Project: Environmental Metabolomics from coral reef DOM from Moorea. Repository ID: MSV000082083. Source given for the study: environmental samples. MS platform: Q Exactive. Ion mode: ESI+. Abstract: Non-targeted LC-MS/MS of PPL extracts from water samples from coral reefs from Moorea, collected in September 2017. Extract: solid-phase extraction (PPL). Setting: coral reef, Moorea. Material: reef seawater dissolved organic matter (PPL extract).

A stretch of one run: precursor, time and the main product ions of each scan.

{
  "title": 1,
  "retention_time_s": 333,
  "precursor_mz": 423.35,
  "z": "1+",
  "masses": [85.0837, 86.0870, 100.1025, 101.1058, 113.1059, 114.1092, 115.1216, 126.1093, 128.1250, 129.1284, 141.1283, 143.1441, 158.1633, 183.1671, 184.1689, 257.2585, 283.2646, 285.1132, 299.1282, 301.2758, 319.2866, 327.1229, 333.3022, 337.2965, 351.3125, 369.3234, 373.1279, 405.1511],
  "heights": [56, 66, 57, 68, 44, 44, 51, 47, 75, 49, 60, 57, 40, 57, 59, 73, 46, 41, 41, 75, 100, 42, 75, 60, 100, 82, 42, 49]
}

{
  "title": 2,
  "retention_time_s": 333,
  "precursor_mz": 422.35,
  "masses": [85.0836, 86.0870, 99.0904, 100.1025, 101.1061, 113.1059, 115.1217, 125.1059, 127.1216, 128.1249, 140.1250, 141.1283, 143.1438, 155.1445, 183.1665, 196.1343, 256.2546, 257.2580, 282.2609, 300.2723, 318.2815, 332.2990, 336.2938, 350.3092, 368.3192, 387.1403, 390.1613, 405.1502],
  "heights": [50, 64, 40, 61, 48, 40, 34, 37, 46, 59, 36, 51, 38, 47, 33, 41, 53, 51, 47, 63, 100, 80, 53, 78, 82, 38, 40, 52]
}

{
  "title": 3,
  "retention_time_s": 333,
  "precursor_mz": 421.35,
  "masses": [85.0836, 95.0489, 98.0864, 99.0988, 100.1025, 101.1055, 105.0699, 113.1055, 127.1214, 135.0800, 140.1250, 147.0816, 255.2503, 256.2545, 281.2570, 299.2684, 311.1281, 317.2794, 331.2945, 335.2904, 343.1162, 343.1552, 349.3049, 367.3169, 389.1263, 389.1759, 403.1379, 403.1835],
  "heights": [42, 34, 34, 35, 42, 35, 41, 36, 48, 36, 46, 35, 36, 36, 46, 61, 34, 100, 70, 54, 38, 43, 51, 59, 39, 49, 41, 44]
}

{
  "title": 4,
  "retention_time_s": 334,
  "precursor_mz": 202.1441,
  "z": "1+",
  "masses": [79.0546, 81.0701, 83.0858, 93.0701, 97.1014, 107.0857, 124.1124, 125.0963, 135.0807, 142.1230, 152.1073, 153.0913, 157.1230, 170.1179, 171.1019],
  "heights": [5, 2, 9, 4, 29, 26, 9, 44, 22, 13, 9, 21, 2, 100, 3]
}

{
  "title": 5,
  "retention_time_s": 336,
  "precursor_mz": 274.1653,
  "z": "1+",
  "masses": [86.0603, 96.0810, 97.0651, 101.0600, 114.0552, 114.0916, 129.0549, 129.0914, 146.1179, 151.0758, 165.0549, 179.0706, 182.1180, 192.1015, 197.0804, 207.1019, 210.1130, 214.1448, 221.1177, 225.0766, 225.1127, 228.1239, 239.0922, 239.1283, 242.1392, 257.1044, 257.1388, 274.1656],
  "heights": [11, 63, 21, 44, 46, 62, 47, 37, 13, 8, 8, 13, 26, 12, 12, 9, 100, 15, 8, 18, 12, 67, 9, 13, 99, 12, 11, 23]
}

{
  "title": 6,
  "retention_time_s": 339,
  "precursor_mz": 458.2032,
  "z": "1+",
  "masses": [99.0441, 115.0756, 117.0549, 133.0865, 215.1085, 257.1172, 271.0971, 285.1128, 299.1280, 303.1227, 313.1074, 313.1434, 317.1389, 327.1233, 331.1185, 345.1339, 349.1288, 359.1512, 363.1451, 373.1273, 377.1611, 391.1404, 395.1733, 405.1516, 409.1521, 423.1676, 441.1815, 447.3475],
  "heights": [39, 54, 83, 40, 38, 36, 40, 49, 51, 52, 42, 35, 50, 48, 54, 80, 40, 48, 100, 54, 69, 79, 48, 80, 66, 93, 46, 45]
}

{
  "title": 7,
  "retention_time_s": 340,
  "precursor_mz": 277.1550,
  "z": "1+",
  "masses": [81.0702, 96.0810, 108.0811, 111.0440, 124.0759, 136.0759, 137.0602, 138.0549, 141.1021, 154.0866, 157.1014, 161.0961, 171.1167, 186.0913, 186.1283, 203.1079, 214.1230, 217.0856, 217.1219, 231.1392, 232.1337, 259.1449, 260.1285, 277.1552],
  "heights": [2, 4, 2, 2, 46, 13, 2, 3, 2, 4, 2, 5, 3, 2, 3, 2, 100, 3, 3, 2, 25, 26, 12, 69]
}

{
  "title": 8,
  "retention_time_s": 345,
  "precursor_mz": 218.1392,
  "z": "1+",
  "masses": [81.0702, 95.0856, 105.0700, 123.0806, 133.0648, 141.0912, 151.0756, 158.0606, 169.0862, 183.1018, 187.0967, 201.1123],
  "heights": [3, 5, 7, 35, 3, 5, 100, 3, 6, 28, 6, 15]
}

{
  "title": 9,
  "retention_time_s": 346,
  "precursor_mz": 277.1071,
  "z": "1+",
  "masses": [95.0493, 121.0285, 121.0648, 123.0441, 135.0806, 161.0962, 171.0807, 173.0963, 183.0654, 185.0962, 189.0912, 213.0912, 215.1070, 217.0863, 231.1019, 241.0862, 259.0966, 277.1068],
  "heights": [2, 100, 8, 19, 12, 4, 7, 3, 13, 2, 16, 6, 3, 33, 21, 2, 24, 5]
}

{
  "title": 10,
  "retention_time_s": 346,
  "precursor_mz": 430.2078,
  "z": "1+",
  "masses": [229.1226, 257.1168, 261.1127, 285.1125, 289.1075, 289.1433, 299.1281, 303.1222, 307.1180, 317.1027, 317.1388, 321.1339, 331.1171, 331.1545, 335.1124, 335.1493, 345.1342, 349.1298, 349.1647, 363.1070, 363.1454, 367.1383, 367.1763, 377.1613, 381.1118, 381.1619, 395.1236, 395.1761],
  "heights": [46, 51, 41, 50, 47, 47, 49, 42, 41, 48, 87, 47, 40, 49, 73, 63, 52, 48, 49, 60, 71, 63, 45, 67, 66, 62, 64, 100]
}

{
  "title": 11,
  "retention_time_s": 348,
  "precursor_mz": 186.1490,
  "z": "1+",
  "masses": [79.0546, 81.0702, 83.0857, 84.0445, 84.9597, 86.0601, 88.0758, 91.0543, 93.0700, 95.0856, 98.0601, 100.0756, 109.0650, 109.1013, 111.0803, 112.1125, 119.0857, 124.1121, 126.0550, 126.0914, 134.0965, 136.1122, 137.0963, 144.0657, 154.1228, 163.1152, 169.1229, 186.1491],
  "heights": [4, 6, 3, 3, 3, 3, 3, 18, 20, 62, 5, 4, 3, 74, 3, 5, 45, 3, 6, 4, 13, 8, 85, 4, 33, 4, 4, 100]
}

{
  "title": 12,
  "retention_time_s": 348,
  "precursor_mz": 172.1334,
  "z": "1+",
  "masses": [81.0702, 83.0857, 85.0650, 88.0396, 91.0543, 93.0701, 95.0856, 109.1014, 111.0807, 119.0858, 130.0864, 137.0962, 148.9771, 155.1068, 172.1331],
  "heights": [4, 5, 2, 6, 3, 3, 9, 100, 4, 8, 3, 7, 4, 14, 7]
}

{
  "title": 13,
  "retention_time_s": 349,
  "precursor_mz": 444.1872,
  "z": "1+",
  "masses": [201.0911, 215.1073, 243.1018, 245.1172, 257.1176, 271.0970, 275.1281, 285.1121, 285.1483, 289.1067, 303.1226, 317.1019, 317.1391, 331.1174, 331.1548, 345.1332, 349.1286, 349.1656, 359.1494, 363.1441, 367.1371, 377.1208, 377.1646, 381.1547, 391.1319, 391.1812, 395.1300, 409.1451],
  "heights": [35, 36, 38, 35, 49, 47, 35, 50, 34, 47, 64, 52, 44, 71, 47, 42, 86, 39, 44, 56, 43, 72, 44, 55, 52, 53, 70, 100]
}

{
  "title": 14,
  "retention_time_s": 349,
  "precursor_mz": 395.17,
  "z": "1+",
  "masses": [109.0650, 171.1170, 173.0960, 183.1169, 185.0961, 187.1124, 199.1127, 211.1126, 213.0919, 215.1068, 225.1280, 229.1224, 239.1077, 257.1179, 271.1334, 275.1282, 285.1125, 285.1491, 299.1278, 317.1391, 331.1545, 345.1352, 349.1662, 359.1473, 363.1521, 377.1608, 378.1561, 395.1716],
  "heights": [31, 28, 37, 29, 27, 30, 27, 34, 28, 34, 28, 35, 32, 33, 44, 30, 28, 38, 53, 59, 44, 32, 27, 42, 58, 59, 30, 100]
}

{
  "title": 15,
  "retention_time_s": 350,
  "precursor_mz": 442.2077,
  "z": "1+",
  "masses": [89.0598, 117.0547, 159.0656, 187.0967, 269.1172, 273.1122, 283.1332, 287.1278, 301.1435, 315.1231, 329.1016, 329.1386, 343.1553, 347.1121, 347.1494, 357.1335, 361.1276, 361.1654, 365.1209, 375.1451, 379.1338, 389.1602, 393.1101, 393.1623, 407.1313, 407.1743, 425.1420, 425.1827],
  "heights": [37, 44, 57, 63, 36, 34, 44, 56, 47, 45, 34, 72, 39, 37, 67, 36, 38, 58, 34, 55, 33, 74, 48, 40, 46, 100, 38, 39]
}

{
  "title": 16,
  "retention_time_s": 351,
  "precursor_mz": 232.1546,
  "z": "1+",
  "masses": [95.0856, 97.0649, 101.0962, 113.0962, 129.0911, 155.1068, 157.0861, 165.0913, 197.1174, 215.1281],
  "heights": [5, 16, 17, 7, 100, 51, 22, 2, 5, 28]
}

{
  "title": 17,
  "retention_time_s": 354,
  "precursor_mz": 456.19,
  "masses": [255.1021, 273.1124, 283.1327, 287.1281, 297.1486, 301.1069, 315.1232, 325.1441, 329.1014, 329.1388, 343.1181, 343.1552, 347.1130, 357.1339, 357.1684, 361.1270, 361.1652, 375.1411, 375.1869, 389.1192, 389.1685, 393.1530, 403.1805, 407.1259, 421.1479, 421.1974, 439.1508, 447.3479],
  "heights": [55, 47, 49, 56, 53, 49, 66, 54, 48, 70, 62, 91, 55, 50, 51, 100, 63, 74, 55, 78, 56, 74, 90, 79, 95, 90, 67, 61]
}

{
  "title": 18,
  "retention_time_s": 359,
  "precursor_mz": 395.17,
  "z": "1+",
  "masses": [136.0396, 136.0759, 159.1165, 164.0709, 168.0655, 196.0971, 203.1068, 215.1065, 229.1216, 253.1232, 257.1173, 271.1053, 271.1339, 285.1125, 285.1488, 289.1438, 299.1282, 303.1295, 317.1389, 331.1225, 331.1571, 335.1517, 345.1350, 349.1641, 359.1490, 363.1520, 377.1593, 395.1709],
  "heights": [9, 10, 4, 100, 4, 86, 4, 4, 6, 4, 5, 7, 5, 6, 5, 4, 8, 5, 7, 10, 4, 4, 6, 4, 5, 10, 8, 15]
}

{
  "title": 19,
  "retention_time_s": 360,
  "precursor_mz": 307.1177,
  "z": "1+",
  "masses": [121.0285, 152.0709, 153.0548, 157.1016, 159.0806, 159.1171, 163.0392, 173.0962, 177.0551, 183.0807, 185.0965, 187.0755, 187.1122, 201.0913, 211.0758, 213.0930, 215.1066, 229.0864, 229.1197, 243.1016, 243.1381, 247.0956, 257.0815, 259.0558, 261.1482, 289.1078, 289.1441, 307.1171],
  "heights": [17, 14, 10, 8, 16, 8, 25, 22, 14, 28, 15, 17, 8, 52, 45, 13, 9, 100, 9, 19, 8, 17, 32, 9, 8, 19, 12, 26]
}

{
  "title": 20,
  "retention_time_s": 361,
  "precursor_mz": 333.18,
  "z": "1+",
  "masses": [109.0652, 119.0856, 157.1017, 159.0802, 171.1171, 187.1119, 195.1177, 199.1122, 210.1337, 211.1359, 213.0917, 213.1284, 215.1439, 217.0859, 227.1074, 239.1310, 240.1344, 241.1378, 257.1414, 258.1448, 269.1541, 273.1172, 283.1483, 287.1645, 301.1177, 301.1585, 315.1626, 333.1783],
  "heights": [3, 3, 3, 3, 4, 3, 3, 3, 5, 4, 3, 4, 4, 4, 4, 84, 47, 3, 61, 32, 3, 3, 30, 4, 4, 100, 5, 18]
}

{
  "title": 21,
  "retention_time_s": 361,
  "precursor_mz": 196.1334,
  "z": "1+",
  "masses": [105.0699, 107.0855, 113.9638, 128.1182, 136.0755, 150.0911, 150.1280, 154.0499, 164.0707, 164.1071, 178.1228, 196.1334],
  "heights": [2, 2, 3, 2, 3, 7, 2, 2, 2, 12, 81, 100]
}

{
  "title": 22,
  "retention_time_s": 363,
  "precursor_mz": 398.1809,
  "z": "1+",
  "masses": [215.1069, 229.1225, 243.1021, 243.1378, 257.1178, 271.1328, 275.1282, 285.1122, 285.1484, 289.1435, 299.1273, 299.1642, 303.1226, 303.1592, 317.1385, 317.1755, 321.1332, 331.1178, 335.1492, 345.1331, 345.1702, 349.1283, 363.1437, 363.1814, 366.1566, 381.1520, 381.1929, 398.1848],
  "heights": [31, 28, 28, 22, 34, 28, 27, 35, 28, 32, 23, 27, 59, 24, 53, 32, 39, 36, 60, 46, 50, 52, 100, 60, 23, 76, 24, 30]
}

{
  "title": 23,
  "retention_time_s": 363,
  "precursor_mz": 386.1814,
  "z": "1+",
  "masses": [203.1068, 213.0923, 217.1227, 231.1023, 245.1177, 249.1124, 259.0967, 259.1328, 263.1278, 273.1125, 273.1488, 277.1126, 277.1390, 287.1276, 291.1227, 301.1066, 305.1379, 305.1749, 309.1334, 319.1177, 323.1490, 333.1332, 333.1694, 337.1281, 337.1651, 351.1440, 351.1805, 369.1548],
  "heights": [27, 27, 34, 43, 53, 26, 34, 33, 36, 52, 26, 32, 33, 30, 82, 33, 64, 28, 35, 72, 71, 51, 36, 86, 28, 100, 45, 69]
}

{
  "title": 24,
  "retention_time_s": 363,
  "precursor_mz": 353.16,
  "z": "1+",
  "masses": [109.0650, 159.1171, 163.0752, 171.1168, 173.0969, 187.1119, 189.0911, 191.1069, 201.0912, 201.1270, 215.1070, 229.1229, 243.1011, 243.1380, 247.1328, 257.1171, 261.1099, 271.1332, 275.1280, 289.1434, 293.1387, 303.1230, 307.1542, 317.1389, 321.1367, 335.1491, 336.1497, 353.1591],
  "heights": [38, 29, 26, 30, 31, 43, 29, 26, 37, 29, 41, 48, 42, 26, 32, 44, 33, 26, 57, 41, 29, 44, 34, 37, 26, 70, 25, 100]
}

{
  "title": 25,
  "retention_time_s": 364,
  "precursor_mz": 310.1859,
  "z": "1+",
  "masses": [101.0598, 115.0755, 117.0547, 161.0811, 261.1335],
  "heights": [3, 100, 55, 19, 6]
}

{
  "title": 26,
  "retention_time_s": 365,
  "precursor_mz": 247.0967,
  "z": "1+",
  "masses": [81.0701, 107.0492, 109.0649, 113.0598, 121.0285, 125.0597, 127.0755, 130.1040, 131.0856, 135.0806, 141.0699, 144.0571, 145.0650, 147.0807, 153.0549, 153.0912, 159.0807, 161.0964, 173.0599, 186.1223, 187.0756, 188.0833, 189.0547, 191.1070, 215.0706, 219.1020, 233.0812, 247.0966],
  "heights": [15, 12, 25, 26, 35, 6, 17, 3, 12, 98, 4, 6, 14, 6, 11, 5, 65, 5, 9, 4, 100, 50, 4, 10, 55, 20, 23, 79]
}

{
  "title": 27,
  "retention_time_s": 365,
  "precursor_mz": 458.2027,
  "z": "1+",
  "masses": [89.0600, 133.0862, 215.1076, 229.1231, 257.1161, 271.0962, 285.1127, 289.1068, 289.1380, 303.1224, 313.1062, 317.1386, 327.1230, 331.1174, 345.1336, 345.1708, 349.1289, 363.1447, 373.1260, 373.1691, 377.1605, 381.1580, 391.1365, 395.1740, 405.1483, 409.1504, 423.1633, 447.3488],
  "heights": [87, 84, 37, 35, 40, 48, 62, 37, 38, 50, 41, 50, 53, 56, 90, 37, 54, 84, 57, 37, 51, 44, 83, 42, 62, 70, 100, 36]
}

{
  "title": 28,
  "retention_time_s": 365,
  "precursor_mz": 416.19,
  "masses": [98.0958, 179.1526, 215.1075, 243.1023, 247.0964, 251.2380, 252.2411, 261.1130, 271.0980, 275.1294, 289.1081, 294.2517, 303.1236, 307.1183, 312.2609, 321.1346, 326.2773, 331.1186, 335.1505, 339.1455, 344.2889, 349.1295, 353.1616, 362.2997, 363.1421, 367.1404, 381.1538, 399.1661],
  "heights": [52, 45, 40, 55, 45, 81, 46, 50, 45, 44, 71, 58, 69, 49, 58, 100, 64, 45, 54, 49, 71, 90, 52, 77, 51, 98, 80, 45]
}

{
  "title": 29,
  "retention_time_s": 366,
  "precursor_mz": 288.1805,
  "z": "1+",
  "masses": [83.0493, 96.0808, 97.0648, 111.0441, 114.0914, 115.0753, 129.0546, 129.0910, 143.0703, 146.1176, 161.0810, 178.1227, 180.1383, 206.1177, 224.1283, 228.1595, 256.1543, 288.1799],
  "heights": [2, 30, 3, 11, 100, 5, 2, 22, 4, 12, 2, 8, 4, 27, 40, 19, 39, 13]
}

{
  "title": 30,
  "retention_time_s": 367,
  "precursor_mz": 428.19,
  "masses": [227.1077, 231.1015, 241.1236, 245.1178, 255.1019, 273.1124, 287.1281, 297.1487, 301.1072, 305.1383, 315.1227, 315.1590, 319.1179, 329.1391, 333.1338, 343.1214, 343.1511, 347.1493, 351.1442, 361.1281, 361.1658, 365.1599, 375.1397, 375.1847, 379.1391, 393.1513, 393.1935, 411.1645],
  "heights": [26, 30, 34, 27, 39, 38, 44, 27, 41, 31, 56, 27, 34, 28, 67, 26, 28, 58, 51, 60, 28, 57, 42, 40, 62, 100, 41, 61]
}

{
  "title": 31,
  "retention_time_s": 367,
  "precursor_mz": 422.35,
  "masses": [85.0834, 86.0868, 98.0869, 100.1024, 101.1058, 115.1214, 116.1246, 127.1218, 128.1252, 140.1250, 142.1406, 147.0838, 148.0868, 162.1028, 182.1635, 183.1662, 256.2547, 257.2581, 271.2731, 282.2613, 300.2717, 318.2823, 332.2982, 336.2932, 350.3093, 368.3199, 405.1457, 405.1925],
  "heights": [42, 50, 34, 62, 46, 35, 34, 32, 42, 36, 33, 33, 36, 38, 52, 69, 95, 82, 33, 48, 65, 80, 89, 41, 88, 100, 38, 34]
}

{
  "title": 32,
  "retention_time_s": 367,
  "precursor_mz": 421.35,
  "masses": [99.0442, 99.0990, 100.1025, 101.1058, 127.1218, 128.1247, 147.0829, 157.1015, 161.0978, 182.1632, 241.1226, 251.1073, 255.1019, 255.2515, 256.2549, 297.1488, 299.2678, 317.2784, 325.1437, 331.2951, 335.2892, 343.1545, 349.3064, 357.1704, 367.3166, 385.1650, 389.1678, 403.1762],
  "heights": [40, 38, 57, 42, 42, 37, 54, 36, 47, 55, 43, 38, 36, 58, 76, 47, 52, 70, 40, 84, 39, 56, 71, 41, 100, 42, 58, 56]
}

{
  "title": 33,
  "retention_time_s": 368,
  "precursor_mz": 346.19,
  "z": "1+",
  "masses": [167.0717, 168.0755, 169.0796, 191.1070, 219.0662, 219.1017, 223.0960, 233.1176, 239.1487, 240.1531, 251.0910, 251.1275, 261.1134, 267.1536, 268.1460, 269.1500, 279.1240, 285.1636, 286.1686, 293.1382, 296.1522, 297.0983, 297.1429, 300.1621, 311.1498, 314.1620, 329.1705, 346.1934],
  "heights": [10, 11, 10, 8, 9, 9, 8, 10, 9, 7, 11, 13, 8, 19, 100, 44, 15, 46, 11, 9, 22, 12, 46, 8, 14, 74, 71, 47]
}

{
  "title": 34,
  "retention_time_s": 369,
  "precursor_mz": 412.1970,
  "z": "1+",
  "masses": [229.1231, 243.1388, 253.1230, 257.1176, 271.1332, 273.1487, 285.1153, 285.1487, 289.1434, 299.1281, 303.1231, 303.1594, 313.1436, 317.1024, 317.1387, 327.1233, 331.1544, 335.1493, 345.1341, 349.1279, 349.1654, 359.1488, 359.1870, 363.1440, 377.1598, 380.1281, 395.1721, 412.1981],
  "heights": [18, 25, 17, 25, 35, 17, 21, 19, 25, 40, 24, 22, 28, 17, 58, 21, 49, 27, 39, 17, 45, 47, 23, 52, 100, 18, 64, 26]
}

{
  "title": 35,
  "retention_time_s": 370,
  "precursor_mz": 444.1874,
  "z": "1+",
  "masses": [257.0818, 257.1170, 271.0999, 285.1126, 289.1081, 299.1273, 303.1230, 313.1432, 317.1024, 317.1391, 321.1341, 331.1180, 331.1546, 335.1125, 345.1335, 349.1285, 349.1661, 359.1501, 363.1441, 377.1197, 377.1655, 381.1542, 391.1303, 391.1809, 395.1289, 395.1814, 409.1413, 409.1893],
  "heights": [46, 46, 43, 46, 63, 48, 62, 42, 58, 57, 43, 58, 74, 47, 43, 96, 50, 58, 60, 77, 70, 54, 45, 62, 81, 50, 100, 57]
}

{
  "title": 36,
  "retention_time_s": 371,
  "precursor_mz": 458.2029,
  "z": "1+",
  "masses": [215.1073, 243.1021, 257.1172, 271.0963, 285.1124, 289.1077, 299.1283, 303.1228, 313.1065, 317.1389, 331.1179, 331.1548, 335.1492, 345.1336, 349.1310, 359.1494, 363.1448, 373.1265, 377.1601, 381.1530, 391.1375, 395.1736, 405.1488, 405.1933, 409.1500, 423.1632, 441.1745, 447.3506],
  "heights": [32, 33, 46, 34, 42, 32, 38, 69, 46, 46, 58, 35, 35, 67, 32, 32, 86, 57, 63, 33, 96, 42, 65, 33, 64, 100, 39, 34]
}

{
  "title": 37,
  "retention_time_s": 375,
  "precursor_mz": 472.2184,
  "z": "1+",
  "masses": [109.0650, 271.0978, 271.1325, 299.1273, 303.1230, 313.1061, 313.1436, 317.1016, 317.1396, 327.1224, 331.1173, 331.1545, 341.1391, 345.1339, 359.1126, 359.1496, 373.1283, 377.1170, 377.1639, 387.1431, 391.1325, 391.1805, 395.1718, 405.1560, 419.1677, 423.1732, 437.1857, 447.3479],
  "heights": [37, 38, 49, 63, 45, 38, 49, 44, 54, 44, 55, 40, 39, 64, 44, 79, 41, 59, 89, 68, 44, 47, 39, 99, 56, 63, 100, 49]
}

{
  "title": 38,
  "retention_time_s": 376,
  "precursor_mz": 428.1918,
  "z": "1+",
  "masses": [89.0599, 101.0599, 103.0755, 115.0756, 117.0548, 117.0911, 131.0704, 161.1175, 175.0976, 175.1331, 219.1592, 237.1698, 273.1123, 287.1280, 301.1071, 315.1226, 333.1335, 347.1490, 351.1439, 361.1284, 365.1594, 375.1390, 375.1865, 379.1393, 393.1509, 393.1932, 411.1643, 411.2980],
  "heights": [7, 13, 73, 14, 23, 100, 62, 30, 8, 32, 14, 9, 8, 8, 8, 10, 13, 10, 8, 11, 8, 8, 7, 10, 17, 7, 8, 19]
}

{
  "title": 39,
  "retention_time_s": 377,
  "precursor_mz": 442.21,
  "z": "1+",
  "masses": [229.1223, 241.1233, 255.1034, 255.1387, 269.1176, 287.1280, 297.1121, 301.1073, 301.1438, 311.1276, 315.1230, 315.1595, 319.1546, 329.1386, 333.1346, 343.1543, 347.1123, 347.1496, 357.1334, 361.1282, 361.1659, 365.1605, 375.1448, 379.1813, 389.1584, 393.1579, 407.1731, 425.1901],
  "heights": [39, 34, 37, 34, 39, 59, 38, 38, 49, 42, 49, 35, 36, 84, 54, 47, 38, 84, 52, 34, 56, 44, 84, 37, 78, 87, 100, 50]
}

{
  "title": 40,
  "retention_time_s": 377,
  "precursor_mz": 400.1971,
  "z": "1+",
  "masses": [97.0648, 101.0599, 115.0755, 117.0547, 190.1593, 217.1229, 227.1078, 231.1013, 245.1176, 259.1334, 273.1128, 273.1455, 277.1440, 287.1285, 291.1233, 301.1438, 305.1389, 315.1227, 319.1544, 323.1495, 333.1340, 337.1284, 337.1648, 347.1493, 347.1870, 351.1445, 365.1599, 383.1717],
  "heights": [22, 70, 32, 34, 100, 21, 22, 20, 34, 38, 32, 22, 25, 45, 29, 26, 63, 24, 42, 29, 59, 24, 42, 44, 23, 58, 94, 47]
}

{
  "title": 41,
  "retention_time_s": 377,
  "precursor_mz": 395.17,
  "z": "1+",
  "masses": [109.0649, 145.1013, 157.1016, 159.0805, 171.1169, 211.1134, 215.1077, 225.1280, 229.1226, 233.1167, 239.1080, 243.1013, 243.1383, 257.1170, 271.1332, 275.1282, 285.1123, 285.1485, 289.1416, 299.1280, 317.1388, 331.1545, 345.1320, 349.1647, 359.1494, 363.1473, 377.1577, 395.1704],
  "heights": [31, 30, 29, 25, 29, 26, 39, 25, 34, 26, 28, 32, 31, 44, 41, 26, 32, 33, 28, 47, 57, 36, 31, 27, 34, 38, 60, 100]
}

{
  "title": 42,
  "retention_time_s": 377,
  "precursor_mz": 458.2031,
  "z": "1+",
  "masses": [243.1025, 257.1182, 271.0963, 271.1325, 275.1278, 285.1127, 289.1070, 299.1275, 303.1226, 313.1083, 317.1390, 327.1233, 327.1594, 331.1180, 331.1545, 345.1339, 349.1275, 359.1158, 363.1448, 373.1257, 377.1618, 381.1556, 391.1358, 405.1464, 405.1918, 409.1494, 423.1627, 441.1756],
  "heights": [39, 33, 39, 35, 39, 48, 31, 42, 54, 33, 45, 32, 40, 66, 34, 72, 40, 32, 79, 39, 53, 41, 100, 53, 44, 75, 85, 52]
}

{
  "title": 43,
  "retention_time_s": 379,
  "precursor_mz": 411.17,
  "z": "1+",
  "masses": [95.0493, 103.0755, 105.0702, 107.0854, 109.0646, 117.0911, 135.0805, 159.1168, 161.1172, 175.0760, 185.0969, 203.1067, 213.1278, 215.1068, 227.1082, 229.1233, 231.1021, 241.1230, 245.1175, 255.1022, 273.1125, 283.1335, 287.1280, 315.1231, 315.1597, 333.1338, 393.1472, 411.1638],
  "heights": [20, 54, 21, 22, 22, 59, 21, 20, 23, 20, 20, 21, 19, 21, 22, 22, 24, 22, 22, 23, 28, 21, 26, 28, 24, 39, 22, 100]
}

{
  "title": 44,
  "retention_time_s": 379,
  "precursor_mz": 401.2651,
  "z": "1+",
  "masses": [83.0492, 83.0857, 97.0650, 100.0758, 100.1122, 101.0597, 111.0441, 114.0915, 115.0755, 128.0708, 129.0912, 140.0707, 143.0702, 146.1178, 182.1542, 192.1389, 209.1655, 210.1492, 227.1757, 228.1597, 242.1755, 259.2016, 337.2125, 366.1643, 369.1432, 369.2390, 401.2653],
  "heights": [2, 2, 3, 2, 29, 2, 12, 18, 4, 9, 2, 4, 3, 3, 25, 2, 3, 100, 7, 15, 46, 14, 25, 2, 2, 36, 23]
}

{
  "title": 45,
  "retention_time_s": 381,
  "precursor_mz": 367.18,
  "masses": [109.0649, 117.0548, 117.0911, 133.1016, 153.0912, 154.0946, 157.1015, 173.0964, 187.1122, 201.0916, 215.1075, 229.0870, 229.1227, 243.1383, 247.1334, 257.1172, 257.1542, 261.1484, 271.1339, 289.1079, 289.1444, 303.1601, 317.1408, 321.1711, 331.1550, 335.1118, 349.1662, 367.1751],
  "heights": [34, 41, 100, 33, 52, 47, 39, 36, 37, 41, 39, 31, 51, 48, 33, 33, 32, 32, 49, 39, 61, 41, 34, 33, 36, 40, 52, 80]
}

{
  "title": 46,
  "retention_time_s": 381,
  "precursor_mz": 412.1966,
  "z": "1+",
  "masses": [117.0547, 229.1221, 239.1070, 243.1384, 253.1225, 257.1183, 271.1334, 281.1170, 285.1125, 285.1487, 289.1431, 299.1278, 303.1233, 303.1600, 313.1435, 317.1387, 327.1222, 331.1544, 335.1494, 345.1339, 349.1654, 359.1494, 363.1450, 377.1599, 377.1990, 380.1757, 395.1721, 412.1954],
  "heights": [87, 21, 19, 24, 18, 22, 33, 18, 22, 21, 27, 39, 19, 21, 22, 53, 18, 50, 20, 47, 45, 48, 50, 100, 20, 26, 62, 29]
}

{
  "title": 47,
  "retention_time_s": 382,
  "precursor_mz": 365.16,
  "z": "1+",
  "masses": [119.0858, 133.1011, 145.1017, 157.1014, 185.0964, 199.1122, 213.1278, 227.1075, 241.1225, 245.1171, 255.1022, 255.1381, 259.1335, 269.1179, 273.1493, 287.1284, 301.1437, 301.1797, 305.1390, 315.1236, 319.1544, 319.1916, 329.1385, 329.1759, 333.1375, 347.1496, 347.1873, 365.1597],
  "heights": [18, 20, 19, 24, 20, 28, 27, 26, 32, 24, 19, 21, 27, 24, 19, 38, 28, 20, 25, 19, 25, 18, 23, 26, 21, 41, 31, 100]
}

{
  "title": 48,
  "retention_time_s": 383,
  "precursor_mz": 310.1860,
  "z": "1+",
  "masses": [115.0755, 117.0547, 133.0860, 155.1069, 161.0811, 261.1332, 261.1696],
  "heights": [79, 100, 2, 2, 25, 3, 2]
}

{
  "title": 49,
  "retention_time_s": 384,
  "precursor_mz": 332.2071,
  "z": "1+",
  "masses": [87.0443, 89.0598, 91.0544, 93.0700, 103.0542, 119.0493, 119.0858, 121.0649, 133.0861, 147.0806, 149.0962, 155.0702, 165.0913, 177.0913, 177.1121, 195.1019, 205.0861, 209.1175, 227.1287, 237.1126, 255.1221, 265.1070, 269.1383, 283.1169, 297.1328, 315.1461, 315.1802],
  "heights": [3, 50, 4, 15, 2, 2, 2, 100, 33, 6, 2, 2, 43, 2, 5, 2, 3, 18, 2, 3, 4, 2, 4, 3, 2, 2, 35]
}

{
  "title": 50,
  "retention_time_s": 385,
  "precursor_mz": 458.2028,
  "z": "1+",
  "masses": [241.1233, 243.1018, 271.0983, 275.1283, 285.1122, 285.1484, 289.1076, 299.1282, 303.1230, 313.1074, 317.1389, 321.1343, 331.1176, 331.1540, 345.1339, 349.1278, 359.1488, 363.1443, 373.1226, 373.1691, 377.1606, 381.1548, 391.1370, 395.1729, 405.1480, 409.1489, 423.1615, 447.3459],
  "heights": [35, 43, 36, 38, 61, 33, 34, 38, 43, 37, 54, 33, 60, 35, 77, 50, 33, 78, 42, 42, 37, 43, 92, 36, 48, 100, 94, 41]
}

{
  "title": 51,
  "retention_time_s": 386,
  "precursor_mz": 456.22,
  "masses": [201.1120, 255.1006, 283.1332, 297.1490, 301.1076, 301.1441, 311.1283, 315.1232, 315.1597, 329.1021, 329.1390, 343.1174, 343.1550, 347.1155, 347.1466, 361.1288, 361.1663, 371.1497, 375.1396, 375.1848, 389.1137, 389.1644, 403.1773, 407.1259, 407.1719, 421.1470, 421.1963, 447.3449],
  "heights": [100, 29, 29, 31, 33, 34, 30, 38, 35, 31, 37, 29, 50, 31, 30, 42, 44, 34, 34, 43, 31, 52, 51, 54, 36, 53, 54, 29]
}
